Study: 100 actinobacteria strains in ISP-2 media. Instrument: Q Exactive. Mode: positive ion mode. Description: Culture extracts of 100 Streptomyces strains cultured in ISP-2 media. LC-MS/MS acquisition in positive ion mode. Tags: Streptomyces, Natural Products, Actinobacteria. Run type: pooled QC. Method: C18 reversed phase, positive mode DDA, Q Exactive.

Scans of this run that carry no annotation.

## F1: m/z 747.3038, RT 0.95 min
[693.3397,8] [585.3174,7] [549.2296,6] [531.2186,15] [405.1865,7] [400.1245,5] [387.1761,17] [370.1695,4] [369.1657,39] [351.1551,13] [340.1586,8] [339.1552,100] [261.1449,9] [256.0818,5] [244.1183,7] [238.0711,24] [220.0605,8] [208.0605,59] [198.1126,6] [176.0708,6] [132.1019,10] [110.0601,4]

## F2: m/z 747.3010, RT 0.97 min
[693.3373,5] [549.2289,6] [531.2186,15] [405.1866,6] [387.1765,15] [369.1659,37] [351.1554,11] [340.1592,10] [339.1552,100] [307.1656,4] [261.1446,16] [256.0819,6] [244.1295,4] [244.1180,9] [238.0711,26] [220.0608,7] [208.0605,55] [198.1122,6] [176.0708,7] [132.1021,11] [130.0500,4] [111.0440,4]

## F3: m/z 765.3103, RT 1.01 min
[351.1555,2] [283.1264,2] [262.1487,5] [261.1447,100] [244.1183,10] [243.1342,2] [220.0606,2] [198.1126,6] [132.1020,51]

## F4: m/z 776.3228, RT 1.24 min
[776.3230,8] [758.3120,4] [740.3047,10] [723.2981,8] [722.2932,44] [705.2847,5] [704.2828,29] [692.2833,15] [680.2822,4] [657.2850,4] [656.2824,20] [638.2720,13] [626.2718,19] [615.2744,19] [614.2724,100] [597.2459,4] [514.1708,4] [496.1619,10] [414.1559,9] [261.1444,6] [231.0973,4] [132.1018,4]

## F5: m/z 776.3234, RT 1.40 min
[776.3215,9] [758.3147,4] [741.3080,3] [740.3033,9] [723.2944,11] [722.2934,50] [705.2872,6] [704.2832,30] [692.2828,16] [680.2838,5] [657.2863,4] [656.2829,23] [639.2736,3] [638.2722,15] [627.2757,4] [626.2730,18] [615.2753,19] [614.2725,100] [597.2463,4] [514.1722,4] [496.1614,12] [414.1561,10]

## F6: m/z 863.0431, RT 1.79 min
[747.0555,15] [706.0502,6] [705.0468,37] [667.9694,4] [569.9925,9] [560.9139,6] [491.9814,9] [490.0268,10] [480.9468,5] [474.9784,5] [473.9708,6] [436.0165,4] [395.0092,11] [394.0048,100] [353.0195,6] [335.0092,6] [330.0601,20] [312.0493,76] [303.1364,4] [250.0930,6] [229.1547,5] [136.0616,8]

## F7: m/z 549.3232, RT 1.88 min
[549.3245,28] [531.3138,2] [513.3036,11] [430.2853,12] [429.2824,100] [417.1893,2] [411.2725,3] [394.2455,2] [387.2716,6] [326.2077,3] [322.1154,2] [277.1552,2] [229.1549,5] [195.1127,3] [175.1192,5] [159.0918,5]

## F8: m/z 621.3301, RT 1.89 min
[621.3348,8] [506.2695,5] [408.2325,14] [407.2292,100] [350.1834,18] [310.1763,42] [307.1653,7] [303.1703,7] [293.1851,5] [291.1707,8] [279.1705,7] [279.1342,5] [277.1549,8] [263.1759,6] [253.1297,5] [249.1602,5] [235.1192,40] [229.1548,10] [213.1235,54] [207.1244,6] [195.1130,9] [126.0550,6]

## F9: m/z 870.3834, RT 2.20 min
[627.2814,19] [626.2783,100] [608.2676,10] [598.2831,5] [581.2589,4] [570.2778,12] [513.1943,15] [495.1838,13] [468.1730,4] [414.1981,17] [398.1673,5] [397.2083,16] [369.2125,7] [369.1770,14] [358.1982,9] [328.1143,4] [326.1712,41] [301.1142,17] [245.1133,47] [230.1138,8] [213.0870,36] [185.1285,5]

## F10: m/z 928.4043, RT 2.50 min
[397.2448,14] [396.2603,3] [379.2342,8] [369.2498,7] [325.1870,6] [297.1922,10] [284.1605,24] [266.1500,10] [256.1656,3] [229.1746,5] [228.1708,100] [212.1030,9] [211.1441,29] [183.1493,20] [115.0867,3]

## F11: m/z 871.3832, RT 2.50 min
[358.2527,6] [357.2497,84] [341.2270,8] [340.2233,80] [339.2392,28] [322.2124,26] [285.1920,4] [268.1656,14] [266.1500,10] [240.1704,5] [229.1548,4] [228.1707,43] [228.1426,4] [227.1391,100] [211.1442,9] [209.1287,6] [199.1440,31] [192.1017,4] [183.1492,6] [181.1338,5] [155.0817,12] [131.1178,5]

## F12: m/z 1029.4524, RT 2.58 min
[515.3187,7] [498.2921,16] [497.3084,5] [480.2818,17] [470.2976,5] [452.2867,3] [426.2346,5] [408.2242,3] [398.2399,3] [385.2082,5] [367.1977,3] [357.2496,4] [356.2180,4] [339.2392,7] [322.2125,3] [313.1506,6] [288.1554,5] [229.1745,4] [228.1708,100] [211.1441,27] [183.1493,19] [115.0867,4]

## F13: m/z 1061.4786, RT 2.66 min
[515.3191,10] [498.2919,17] [497.3079,5] [480.2818,19] [470.2982,5] [462.2716,2] [452.2869,2] [426.2350,6] [385.2079,6] [357.2490,3] [356.2187,5] [340.0821,3] [339.2395,8] [322.2130,3] [313.1512,5] [288.1559,5] [229.1743,3] [228.1708,100] [211.1441,28] [183.1493,15] [177.0758,9] [115.0866,4]

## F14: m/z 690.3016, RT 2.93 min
[690.3041,100] [674.2814,1] [673.2773,5] [672.2928,4] [644.2982,1] [590.2026,2] [589.2211,2] [573.2614,1] [573.1959,2] [572.1931,15] [566.2512,1] [554.2516,1] [544.1979,3] [491.1910,2] [490.1877,14] [473.1610,3] [454.1503,3] [408.0984,1] [391.0951,3] [390.0876,1] [375.1008,1] [355.1429,1]

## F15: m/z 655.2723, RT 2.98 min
[655.2701,100] [636.2565,7] [538.2291,11] [537.2247,18] [427.2550,15] [421.1527,9] [419.1381,8] [378.1475,9] [338.1161,6] [338.0797,12] [336.1004,7] [329.1534,7] [327.0632,7] [311.0686,7] [295.0734,13] [293.0583,7] [257.0589,13] [255.0428,8] [229.1548,8] [227.1754,7] [213.0871,14] [116.0707,9]

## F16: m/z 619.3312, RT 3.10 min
[419.2505,10] [401.2032,4] [301.1393,4] [283.1289,3] [277.1548,3] [229.1546,3] [219.1341,13] [217.1339,3] [202.0903,4] [201.1233,23] [201.0871,100]

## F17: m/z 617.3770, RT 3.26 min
[563.3429,4] [371.2177,6] [353.2073,12] [343.2231,14] [336.2007,5] [335.1967,29] [325.2125,23] [317.1864,8] [315.2283,4] [308.2052,4] [307.2018,32] [305.1861,29] [297.2178,4] [289.1913,3] [279.2068,10] [277.1913,25] [248.1493,10] [230.1577,4] [230.1389,18] [229.1549,100] [212.1284,5] [194.1177,4]

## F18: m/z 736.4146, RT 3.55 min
[486.2606,12] [469.2531,6] [468.2498,44] [450.2395,6] [438.2389,24] [363.2112,6] [362.2076,55] [357.2025,11] [339.1917,33] [329.2068,11] [322.1844,7] [321.1811,69] [311.1966,20] [303.1705,17] [293.1861,50] [291.1705,28] [275.1762,7] [263.1755,15] [245.1287,14] [230.1390,13] [215.1392,100] [194.1178,6]

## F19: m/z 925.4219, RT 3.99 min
[767.3187,2] [716.3571,3] [699.3308,4] [688.3600,3] [672.3373,22] [671.3344,100] [603.2697,3] [601.2913,3] [587.2498,7] [586.2454,34] [559.2527,3] [558.2504,16] [487.1757,4] [470.1500,7] [459.1812,3] [414.1593,4] [404.1766,2]

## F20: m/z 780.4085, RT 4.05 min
[780.4080,100] [764.3857,1] [763.3877,5] [762.3981,12] [729.9716,1] [680.3096,2] [663.2991,2] [662.2974,11] [634.3054,1] [581.2954,2] [580.2919,12] [563.2646,1] [554.2512,1] [489.2037,1] [481.1967,1] [480.1919,7] [463.1877,4] [454.1514,2] [439.1396,1] [229.0860,2] [189.8569,1] [100.9104,1]

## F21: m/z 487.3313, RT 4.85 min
[487.3316,100] [470.3048,3] [438.2783,1] [431.2941,5] [413.2847,1] [333.2537,1] [325.1072,37] [315.2431,2] [307.0966,1] [283.2383,5] [282.2540,8] [271.0969,1] [265.2276,1] [251.2119,2] [241.0861,1] [229.0859,2] [226.2167,1] [209.0786,3] [197.0786,1] [188.0740,1] [137.0573,1] [123.0416,1]

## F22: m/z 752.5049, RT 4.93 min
[752.5057,100] [735.4988,5] [734.4954,19] [734.2939,1] [717.4878,1] [716.4862,1] [552.2194,1] [471.3108,1] [391.3516,2] [390.3479,15] [390.3222,1] [373.3220,1] [309.1334,1] [291.1229,2] [282.2539,1] [273.1122,1] [269.2419,1] [268.2385,18] [251.2113,1] [212.2011,1] [156.9767,1] [123.0801,1]

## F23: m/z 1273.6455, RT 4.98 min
[408.2029,7] [394.1866,4] [283.1008,8] [282.0974,96] [264.0870,5] [248.0917,5] [246.1487,6] [246.0766,6] [232.1337,5] [211.0966,8] [209.0808,4] [162.0552,12] [133.1011,3] [131.0855,4] [129.0699,4] [121.1013,3] [121.0649,3] [121.0480,6] [120.0445,100] [119.0855,3] [117.0698,3] [106.0651,3]

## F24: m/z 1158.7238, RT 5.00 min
[1158.7263,93] [1140.7162,32] [1139.7030,4] [1122.7072,20] [1115.7360,16] [1114.7355,100] [1114.6168,6] [1113.7173,5] [1099.0830,4] [1097.7291,6] [1096.7256,43] [1078.7131,19] [1077.7166,3] [1054.7111,7] [600.6661,4] [546.5695,3] [512.1009,3] [466.3195,3] [120.0444,6]

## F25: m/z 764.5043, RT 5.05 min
[764.5057,100] [747.4996,5] [746.4950,22] [728.4850,1] [618.9324,1] [413.2310,1] [404.3635,1] [403.3510,1] [402.3479,15] [384.3369,1] [309.1320,1] [291.1233,1] [282.2544,2] [281.2422,1] [280.2383,18] [273.1123,1] [265.1065,1] [263.2115,1] [237.1120,1] [224.2009,1] [213.0762,1] [113.0598,1]

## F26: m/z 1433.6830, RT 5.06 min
[1322.8531,3] [1321.8265,3] [826.6528,3] [444.1498,9] [408.2023,4] [394.1850,3] [290.1237,15] [285.1479,4] [282.0973,67] [246.1490,5] [232.1333,6] [227.1059,3] [209.0810,7] [162.0550,13] [137.0963,3] [132.8448,3] [129.0698,3] [121.0646,3] [120.0444,100] [117.0696,3] [107.0853,4] [107.0490,3]

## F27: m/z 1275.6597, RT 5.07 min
[408.2017,10] [394.1863,5] [284.1155,3] [283.1007,14] [282.0973,86] [264.0868,4] [248.0919,5] [246.1490,5] [246.0761,6] [232.1334,7] [211.0965,6] [162.0550,11] [157.1014,3] [143.0858,3] [143.0701,3] [131.0855,4] [129.0698,3] [121.0478,8] [120.0444,100] [119.0856,3] [117.0699,3] [105.0698,3]

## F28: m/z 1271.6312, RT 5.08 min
[408.2018,7] [394.1863,3] [283.1003,3] [282.0973,91] [264.0868,4] [248.0918,4] [246.1490,5] [246.0762,5] [232.1334,6] [209.0809,12] [169.1012,3] [165.0910,5] [162.0550,12] [147.0804,3] [145.1012,3] [131.0856,3] [121.0648,3] [120.0444,100] [119.0856,3] [117.0699,3] [113.0597,4] [107.0492,6]

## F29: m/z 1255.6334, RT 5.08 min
[1202.6329,5] [1185.4938,3] [716.3604,3] [408.2018,10] [394.1861,6] [349.1622,3] [284.1135,4] [283.0998,6] [282.0973,81] [248.0912,4] [246.1483,7] [246.0760,5] [232.1332,6] [211.0963,7] [162.0550,10] [157.1013,4] [139.0387,4] [131.0854,5] [129.0693,3] [121.0478,4] [120.0444,100] [119.0853,3]

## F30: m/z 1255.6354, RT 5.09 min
[736.3058,3] [675.4193,3] [625.9088,3] [408.2011,10] [394.1884,3] [315.1364,3] [309.8195,3] [283.1005,7] [282.0971,81] [264.0869,5] [246.1491,6] [246.0760,7] [232.1331,12] [223.1481,3] [211.0966,9] [209.1322,3] [179.0853,3] [162.0547,9] [143.0856,3] [131.0855,4] [121.0478,3] [120.0444,100]

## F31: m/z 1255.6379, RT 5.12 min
[706.0994,3] [408.2021,7] [394.1853,6] [331.1535,3] [293.1552,3] [283.1012,8] [282.0973,86] [264.0872,4] [248.0918,6] [246.1488,8] [246.0760,7] [232.1329,5] [211.0962,10] [209.0806,3] [171.1167,3] [162.0550,13] [143.0858,3] [121.0477,4] [120.0445,100] [117.0700,3] [107.0493,4] [105.0698,3]

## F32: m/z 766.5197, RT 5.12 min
[766.5190,100] [749.5154,6] [748.5094,29] [747.4974,10] [730.4970,1] [729.4868,1] [405.3670,2] [404.3638,15] [403.3517,7] [402.3485,5] [390.3479,1] [309.1325,1] [292.1258,1] [291.1227,2] [283.2572,2] [282.2542,23] [281.2420,5] [280.2384,8] [265.2277,1] [265.1070,1] [226.2166,1] [221.0810,1]

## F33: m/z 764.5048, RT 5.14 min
[764.5059,100] [747.4988,5] [746.4954,21] [729.4690,2] [728.4855,1] [428.3632,1] [403.3514,2] [402.3480,17] [385.3212,2] [346.3103,1] [309.1332,1] [291.1227,2] [281.2417,1] [280.2384,17] [273.1122,1] [265.1069,1] [263.2120,1] [224.2011,1]

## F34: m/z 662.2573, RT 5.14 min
[645.2518,12] [644.2491,18] [626.2398,14] [609.2111,18] [592.2048,9] [591.2014,59] [565.2219,23] [563.2066,26] [545.1951,12] [303.1015,11] [298.1436,8] [297.1125,11] [296.1282,100] [289.1069,8] [279.1018,15] [275.1064,11] [271.0963,13] [253.1222,13] [251.1067,8] [247.0968,36] [243.1015,19] [227.1066,17]

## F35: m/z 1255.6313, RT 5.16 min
[1104.6940,4] [1103.6912,4] [408.2025,9] [394.1859,6] [283.1010,7] [282.0974,88] [264.0871,3] [246.1488,6] [246.0759,5] [232.1332,6] [211.0970,10] [181.1013,3] [173.1324,3] [162.0550,14] [143.0855,4] [141.0698,3] [133.1010,3] [121.0478,3] [120.0445,100] [119.0857,3] [117.0700,3] [106.0651,4]

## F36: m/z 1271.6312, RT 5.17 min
[408.2019,9] [394.1863,5] [284.1130,3] [283.1003,3] [282.0974,93] [264.0870,6] [248.0921,4] [246.1494,6] [246.0761,6] [232.1335,6] [209.0809,12] [181.1011,3] [167.0856,3] [165.0911,5] [162.0551,12] [159.1171,3] [157.1012,3] [147.0806,3] [129.0699,3] [120.0445,100] [113.0598,4] [107.0493,4]

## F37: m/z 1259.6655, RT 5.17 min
[408.2020,16] [394.1854,6] [353.1955,6] [283.1006,10] [282.0973,100] [264.0869,5] [246.1489,7] [246.0758,5] [241.1432,6] [232.1333,5] [209.1321,4] [207.1171,3] [169.1013,4] [162.0549,13] [159.1167,5] [139.0389,5] [133.1011,4] [131.0856,3] [129.0697,3] [121.1012,3] [121.0477,4] [120.0444,98]

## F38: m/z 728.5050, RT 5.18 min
[685.5193,22] [684.5163,100] [667.5089,7] [666.5054,33] [649.4963,4] [648.4952,15] [630.4857,4] [626.4749,9] [608.4652,3] [405.3671,2] [404.3637,14] [282.2541,20]

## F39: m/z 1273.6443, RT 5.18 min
[408.2024,8] [394.1862,4] [284.1142,3] [283.1007,11] [282.0974,85] [264.0870,5] [248.0918,4] [246.1489,4] [246.0764,6] [232.1335,6] [211.0965,12] [209.0809,4] [181.1013,2] [169.1012,3] [162.0550,11] [131.0855,4] [121.0649,3] [121.0478,6] [120.0445,100] [107.0856,2] [107.0492,4] [105.0701,3]

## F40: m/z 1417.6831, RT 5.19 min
[1266.3457,4] [1170.4080,4] [1035.5754,4] [1012.5333,4] [775.7930,4] [675.5807,4] [444.1503,9] [385.8543,4] [290.1228,17] [283.1013,5] [282.0973,51] [272.1128,7] [248.0915,6] [246.1491,5] [246.0764,9] [232.1333,7] [169.1017,3] [162.0550,13] [139.0392,6] [135.0802,5] [131.0853,4] [120.0445,100]

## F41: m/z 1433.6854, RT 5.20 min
[1204.8842,4] [962.5392,4] [549.3357,5] [487.7126,4] [444.1518,5] [385.3102,4] [301.1584,4] [290.1230,7] [282.0976,60] [264.0863,5] [248.0918,5] [246.1487,5] [246.0758,13] [237.1110,4] [237.0917,4] [232.1332,6] [229.0858,4] [209.0805,13] [165.0910,5] [162.0548,13] [120.0444,100] [107.0490,4]

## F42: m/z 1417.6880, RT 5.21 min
[1183.2676,4] [956.9020,4] [444.1507,8] [408.2032,5] [290.1234,24] [283.1001,5] [282.0972,55] [272.1127,9] [264.0866,4] [248.0918,5] [246.1489,5] [246.0761,4] [232.1333,6] [209.1323,4] [172.1120,4] [162.0549,12] [139.0387,5] [131.0855,4] [120.0444,100] [117.0699,4] [107.0854,4] [105.0697,4]

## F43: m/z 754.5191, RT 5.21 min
[754.5201,100] [737.5150,5] [736.5097,25] [735.4981,5] [718.5010,6] [717.4864,1] [700.4896,1] [669.2469,1] [666.5016,1] [648.4977,1] [626.4750,3] [608.4652,1] [405.3670,5] [404.3636,15] [387.3369,1] [386.3527,1] [284.2605,1] [283.2576,5] [282.2540,28] [265.2274,1] [226.2164,1] [123.0805,1]

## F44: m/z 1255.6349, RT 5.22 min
[408.2018,7] [394.1861,4] [284.1129,3] [283.1002,7] [282.0972,85] [264.0865,4] [248.0915,3] [246.1486,6] [246.0762,5] [237.1119,3] [232.1333,6] [211.0963,4] [186.0549,3] [169.1009,3] [162.0549,13] [157.1010,3] [155.0853,3] [131.0855,3] [129.0698,3] [121.0478,5] [120.0444,100] [105.0698,3]

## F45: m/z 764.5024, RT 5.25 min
[764.5057,100] [747.4975,4] [746.4958,12] [729.4805,1] [728.4841,3] [580.3925,1] [421.3625,5] [420.3586,48] [403.3524,1] [402.3479,11] [392.3275,6] [385.3215,1] [335.0893,1] [309.1315,1] [291.1237,1] [282.2542,7] [280.2383,11] [265.2280,1] [263.2122,1] [226.2163,2]

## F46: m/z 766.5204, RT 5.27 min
[766.5209,100] [749.5125,4] [748.5106,19] [747.5006,1] [730.5013,2] [422.3645,1] [421.3613,2] [420.3587,1] [405.3667,1] [404.3636,14] [309.1331,1] [291.1230,1] [283.2575,2] [282.2540,20] [273.1125,1] [265.2273,1] [265.1069,1] [226.2165,1] [213.0760,1]

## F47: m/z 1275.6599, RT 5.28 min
[408.2019,10] [394.1859,6] [284.1130,4] [283.1010,12] [282.0973,90] [264.0867,5] [248.0920,6] [246.1492,4] [246.0761,5] [232.1335,5] [211.0965,4] [183.1169,3] [171.1170,3] [162.0550,15] [157.1012,3] [145.1013,4] [143.0701,4] [131.0856,4] [129.0699,3] [121.0478,10] [120.0444,100] [117.0699,3]

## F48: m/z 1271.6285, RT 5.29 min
[408.2019,8] [394.1861,4] [284.1129,3] [283.1004,6] [282.0973,93] [264.0867,4] [248.0919,4] [246.1491,5] [246.0763,6] [232.1333,7] [209.0808,11] [207.1172,3] [191.0700,3] [165.0911,5] [162.0550,11] [147.0806,3] [131.0856,3] [129.0699,4] [120.0445,100] [119.0856,3] [113.0597,4] [107.0491,4]

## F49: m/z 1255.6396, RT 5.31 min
[408.2018,8] [394.1860,4] [283.1008,11] [282.0973,86] [264.0871,4] [248.0917,4] [246.1492,5] [246.0760,5] [237.1126,3] [232.1334,6] [211.0966,5] [171.1170,3] [169.1011,3] [162.0550,12] [157.1011,4] [145.1011,3] [139.0389,4] [131.0854,3] [129.0699,3] [121.0478,6] [120.0444,100] [119.0856,3]

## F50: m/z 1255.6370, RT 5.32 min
[408.2021,9] [394.1866,5] [283.1006,9] [282.0974,91] [264.0869,4] [248.0920,3] [246.1491,5] [246.0763,6] [232.1332,5] [211.0965,5] [209.0806,4] [162.0551,15] [157.1013,3] [145.1014,3] [139.0392,4] [131.0855,3] [129.0698,3] [121.0478,7] [120.0445,100] [119.0856,4] [106.0652,3] [105.0699,3]

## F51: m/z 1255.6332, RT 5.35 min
[408.2014,9] [394.1866,4] [284.1147,3] [283.1007,12] [282.0974,87] [264.0871,5] [248.0919,4] [246.1491,5] [246.0763,5] [232.1334,7] [211.0965,5] [209.0808,4] [162.0551,11] [147.0805,3] [145.1013,3] [139.0392,4] [131.0857,4] [129.0699,3] [121.0479,8] [120.0445,100] [119.0856,3] [105.0700,3]

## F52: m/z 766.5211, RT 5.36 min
[766.5215,100] [749.5144,5] [748.5109,20] [730.5009,1] [405.3670,2] [404.3636,15] [387.3365,1] [309.1335,1] [291.1228,2] [283.2574,2] [282.2540,19] [273.1123,1] [265.2275,1] [265.1068,1] [226.2166,1] [221.0809,1]

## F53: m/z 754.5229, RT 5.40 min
[754.5223,100] [737.5150,3] [736.5118,13] [719.5051,1] [718.5011,1] [710.4950,2] [700.4919,1] [692.4866,1] [666.5051,1] [648.4942,1] [626.4749,2] [608.4643,1] [405.3670,2] [404.3638,10] [283.2576,1] [282.2541,14] [265.2278,1] [226.2168,1]

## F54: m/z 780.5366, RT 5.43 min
[780.5374,100] [763.5300,4] [762.5268,17] [744.5148,1] [418.3790,1] [405.3675,1] [404.3638,11] [387.3367,1] [348.3265,1] [323.1490,1] [305.1385,1] [296.2699,1] [283.2574,1] [282.2541,15] [279.1230,1] [265.2276,2] [226.2165,1]

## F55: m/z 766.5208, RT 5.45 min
[766.5217,100] [749.5147,5] [748.5106,20] [730.4993,1] [692.4772,1] [405.3670,2] [404.3637,14] [393.3307,1] [392.3274,1] [309.1332,1] [291.1227,1] [283.2576,2] [282.2541,21] [273.1123,1] [265.2276,1] [265.1070,1] [226.2167,1]

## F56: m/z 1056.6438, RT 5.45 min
[1056.6299,39] [850.5195,33] [797.4946,32] [779.4814,56] [698.4241,52] [680.4131,88] [658.4146,44] [581.3446,40] [567.3287,32] [557.3666,100] [551.3551,29] [452.2869,62] [399.2608,41] [399.2388,44] [381.2495,56] [371.2654,34] [359.2295,31] [300.1917,39] [300.1706,65] [282.1812,29] [272.1759,42] [187.1078,38]

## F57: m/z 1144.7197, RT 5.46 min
[1144.7179,100] [1127.7062,6] [1126.7019,46] [1125.7112,6] [1108.6897,19] [1101.7316,17] [1100.7300,67] [1099.7281,8] [1090.6941,4] [1083.7128,9] [1082.7129,46] [1081.7339,5] [1065.7001,6] [1064.7002,25] [1046.6903,6] [1040.7108,7] [1038.7546,9] [404.3636,10] [370.3224,4] [282.2546,15] [282.0976,14] [120.0445,17]

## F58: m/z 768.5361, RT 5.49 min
[768.5368,100] [751.5299,4] [750.5261,19] [749.5139,2] [732.5139,1] [407.3826,2] [406.3794,14] [405.3672,1] [404.3634,1] [309.1334,1] [291.1227,1] [285.2729,1] [284.2697,17] [283.2577,1] [282.2540,2] [273.1119,1] [267.2430,1] [265.1075,1] [228.2324,1]

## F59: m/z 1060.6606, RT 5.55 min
[1007.6367,33] [1006.6335,100] [989.6249,11] [988.6250,30] [977.6229,22] [976.6240,80] [898.6066,19] [893.5491,25] [875.5353,12] [863.5353,8] [770.5167,13] [666.3906,9] [657.4317,14] [544.3488,14] [445.2800,12] [397.2803,14] [360.2292,8] [298.2129,10] [273.1451,8] [209.1286,8] [150.9373,8] [142.1191,7]

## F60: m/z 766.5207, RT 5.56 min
[766.5198,100] [749.5123,4] [749.4032,4] [748.5101,19] [748.4193,2] [666.3285,2] [665.3444,1] [649.3197,2] [648.3181,10] [620.3220,2] [567.3158,2] [566.3125,9] [554.2516,2] [549.2852,1] [467.2202,1] [405.3666,2] [404.3637,16] [394.3429,2] [291.1230,3] [283.2573,1] [282.2541,18] [226.2166,1]
